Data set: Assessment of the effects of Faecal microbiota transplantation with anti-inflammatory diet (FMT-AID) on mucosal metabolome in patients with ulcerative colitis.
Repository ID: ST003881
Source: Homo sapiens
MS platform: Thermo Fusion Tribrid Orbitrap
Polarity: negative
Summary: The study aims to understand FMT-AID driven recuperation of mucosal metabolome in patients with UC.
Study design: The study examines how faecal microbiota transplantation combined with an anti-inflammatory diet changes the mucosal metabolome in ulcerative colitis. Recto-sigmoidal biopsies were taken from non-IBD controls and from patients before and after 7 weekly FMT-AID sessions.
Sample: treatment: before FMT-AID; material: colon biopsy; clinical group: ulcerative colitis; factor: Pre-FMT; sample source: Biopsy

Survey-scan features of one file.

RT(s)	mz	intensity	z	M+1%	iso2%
26	235.9332	7.4e3	-	-	-
26	283.9294	7.0e3	-	-	-
28	225.8973	9.5e4	-	-	-
28	116.9208	2.7e4	-	-	-
28	215.8685	2.5e4	-	-	-
30	132.9233	1.0e5	-	-	-
30	386.9394	8.1e4	-	-	-
30	197.9024	5.9e4	-	-	-
30	402.9165	5.1e4	-	-	-
30	114.9886	3.7e4	-	-	-
30	91.0132	3.1e4	-	-	-
30	113.9261	1.1e4	-	-	-
31	409.9332	2.8e4	-	-	-
33	173.0067	1.0e5	-	-	-
33	112.9825	5.4e4	-	-	-
33	91.0052	3.2e4	-	-	-
33	91.0059	2.0e4	-	-	-
35	157.0117	7.0e4	-	-	-
35	281.0732	6.2e4	-	-	-
35	365.0346	5.6e4	-	-	-
37	366.8679	1.2e5	-	-	-
37	112.9880	8.2e4	-	-	-
37	129.9627	7.9e4	-	-	-
37	298.8805	5.6e4	-	-	-
39	164.9569	1.1e5	-	-	-
42	131.0349	9.6e4	-	-	-
42	259.0685	5.5e4	-	-	-
44	400.0416	1.0e5	-	-	-
44	159.9390	8.7e4	-	-	-
44	305.0304	8.0e4	-	-	-
44	145.0314	7.6e4	-	-	-
44	204.9425	6.8e4	-	-	-
44	161.9355	3.9e4	-	-	-
46	161.0260	9.8e4	-	-	-
46	235.0632	8.3e4	-	-	-
46	314.9932	7.9e4	-	-	-
46	259.0139	5.9e4	-	-	-
46	220.0827	5.2e4	-	-	-
47	266.0883	1.0e5	-	-	-
47	220.9430	9.9e4	-	-	-
47	398.8863	8.2e4	-	-	-
47	358.0660	6.7e4	-	-	-
47	173.5382	5.8e4	-	-	-
47	159.0106	5.8e4	-	-	-
47	219.9466	3.0e4	-	-	-
49	172.8425	1.1e5	-	-	-
49	344.0755	1.0e5	-	-	-
49	98.9737	1.0e5	-	-	-
49	99.0086	9.5e4	-	-	-
49	174.8396	9.5e4	-	-	-
49	258.0387	9.5e4	-	-	-
49	209.0667	9.0e4	-	-	-
49	233.0069	8.6e4	-	-	-
49	466.0363	8.0e4	-	-	-
49	149.0454	7.5e4	-	-	-
49	387.0540	5.9e4	-	-	-
49	152.0022	5.7e4	-	-	-
49	103.0035	5.5e4	-	-	-
49	194.9411	5.4e4	-	-	-
49	480.1125	4.4e4	-	-	-
49	346.0727	3.4e4	-	-	-
51	202.9962	7.4e4	-	-	-
51	197.0393	7.1e4	-	-	-
51	223.0460	7.1e4	-	-	-
51	259.0145	7.0e4	-	-	-
51	365.0489	6.6e4	-	-	-
51	96.9797	6.4e4	-	-	-
51	353.0535	6.0e4	-	-	-
51	161.0091	5.5e4	-	-	-
51	367.0692	4.5e4	-	-	-
51	390.0808	2.3e4	-	-	-
51	527.1023	2.1e4	-	-	-
51	142.0508	1.8e4	-	-	-
51	114.9339	1.7e4	-	-	-
53	797.0942	1.0e5	-	-	-
53	391.0328	9.1e4	-	-	-
53	361.0179	8.8e4	-	-	-
53	861.1701	8.5e4	-	-	-
53	126.9801	8.0e4	-	-	-
53	529.0210	7.4e4	-	-	-
53	431.0439	7.2e4	-	-	-
53	408.0470	7.0e4	-	-	-
53	273.0383	6.8e4	-	-	-
53	426.0575	6.6e4	-	-	-
53	379.0283	6.0e4	-	-	-
53	245.0070	5.8e4	-	-	-
53	261.0019	5.7e4	-	-	-
53	199.0013	5.0e4	-	-	-
53	132.9234	5.0e4	-	-	-
53	194.9763	5.0e4	-	-	-
53	441.0694	4.8e4	-	-	-
53	161.0626	4.7e4	-	-	-
53	381.0486	3.0e4	-	-	-
53	499.0711	2.9e4	-	-	-
53	318.0944	2.7e4	-	-	-
53	481.0601	2.6e4	-	-	-
53	167.9972	2.2e4	-	-	-
53	191.0147	2.1e4	-	-	-
53	101.9336	2.1e4	-	-	-
53	333.8953	2.1e4	-	-	-
